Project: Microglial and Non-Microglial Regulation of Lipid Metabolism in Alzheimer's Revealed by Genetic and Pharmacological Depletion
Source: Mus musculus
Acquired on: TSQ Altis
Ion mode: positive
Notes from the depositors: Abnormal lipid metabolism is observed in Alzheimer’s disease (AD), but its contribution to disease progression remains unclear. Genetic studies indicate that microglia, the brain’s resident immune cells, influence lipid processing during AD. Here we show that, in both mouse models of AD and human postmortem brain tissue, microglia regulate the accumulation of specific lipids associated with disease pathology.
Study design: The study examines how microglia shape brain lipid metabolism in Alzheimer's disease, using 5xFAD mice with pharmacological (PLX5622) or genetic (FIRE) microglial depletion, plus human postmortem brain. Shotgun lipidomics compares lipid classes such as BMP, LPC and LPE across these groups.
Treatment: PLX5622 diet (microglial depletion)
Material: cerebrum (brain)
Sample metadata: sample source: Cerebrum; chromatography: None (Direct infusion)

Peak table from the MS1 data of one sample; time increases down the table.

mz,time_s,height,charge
566.2,56,3.2e5,-
617.1,56,2.9e5,-
940.6,56,2.9e5,-
749.9,57,5.2e5,-
687.2,57,3.6e5,-
972.5,57,3.2e5,-
866.3,57,3.0e5,-
964.3,57,2.9e5,-
958.9,57,2.9e5,-
922.3,57,2.8e5,-
911.2,58,3.0e5,-
987.9,58,2.9e5,-
888.8,59,3.1e5,-
928.4,59,2.8e5,-
948.8,60,3.1e5,-
690.4,60,3.1e5,-
947.7,60,2.9e5,-
905.8,60,2.8e5,-
936.1,60,2.8e5,-
982.4,301,2.9e5,-
871.1,302,2.8e5,1
730.3,303,4.0e5,-
688.9,303,3.6e5,-
827.2,303,3.4e5,-
687.9,303,3.0e5,-
712.0,304,3.6e5,-
938.6,304,2.9e5,-
722.7,305,8.6e5,-
717.8,305,3.4e5,-
943.6,305,2.9e5,-
862.6,306,4.9e5,-
898.0,306,3.5e5,-
687.3,307,3.6e5,-
917.6,307,3.4e5,-
925.6,308,2.8e5,-
898.7,309,3.9e5,-
918.1,309,3.5e5,-
997.9,309,2.8e5,1
970.7,310,3.3e5,-
912.5,310,3.3e5,-
878.2,310,3.1e5,-
745.6,311,4.1e5,-
873.6,311,3.2e5,-
932.7,311,3.0e5,-
974.3,311,2.9e5,-
880.8,311,2.9e5,-
864.3,312,3.6e5,-
928.6,312,3.4e5,-
729.2,312,3.1e5,-
995.9,312,2.8e5,-
964.8,313,3.3e5,-
919.0,313,3.0e5,-
978.8,313,2.9e5,-
744.1,314,3.7e5,-
623.6,314,3.1e5,-
942.4,314,3.0e5,-
747.0,315,1.1e6,-
927.6,315,3.1e5,-
971.1,315,3.0e5,-
924.8,315,2.9e5,-
657.5,316,2.9e5,-
703.6,316,2.8e5,-
882.7,317,4.5e5,-
748.9,317,4.3e5,-
874.7,317,2.9e5,-
852.6,317,4.8e5,-
827.8,317,3.7e5,-
691.2,317,3.3e5,-
913.3,317,3.3e5,-
881.3,317,3.2e5,-
857.1,317,2.9e5,-
941.4,317,2.8e5,-
750.7,318,6.5e5,-
892.9,318,3.1e5,-
727.5,319,4.0e5,1
936.6,319,3.1e5,-
883.6,320,3.8e5,-
911.4,320,3.2e5,-
975.9,320,2.8e5,-
879.9,321,3.2e5,-
926.0,321,3.1e5,-
895.5,321,3.6e5,-
859.2,321,3.2e5,-
961.8,321,3.2e5,-
677.2,322,3.4e5,-
954.7,322,3.2e5,-
968.8,322,3.0e5,-
890.1,322,2.9e5,-
903.0,322,2.8e5,-
603.6,323,3.9e5,-
912.6,323,3.1e5,-
867.1,323,3.0e5,-
651.3,324,3.4e5,-
980.7,324,3.1e5,-
929.4,324,3.1e5,-
870.3,325,3.5e5,-
879.4,325,2.9e5,-
877.3,325,2.8e5,-
952.8,325,3.2e5,-
945.0,325,2.9e5,-
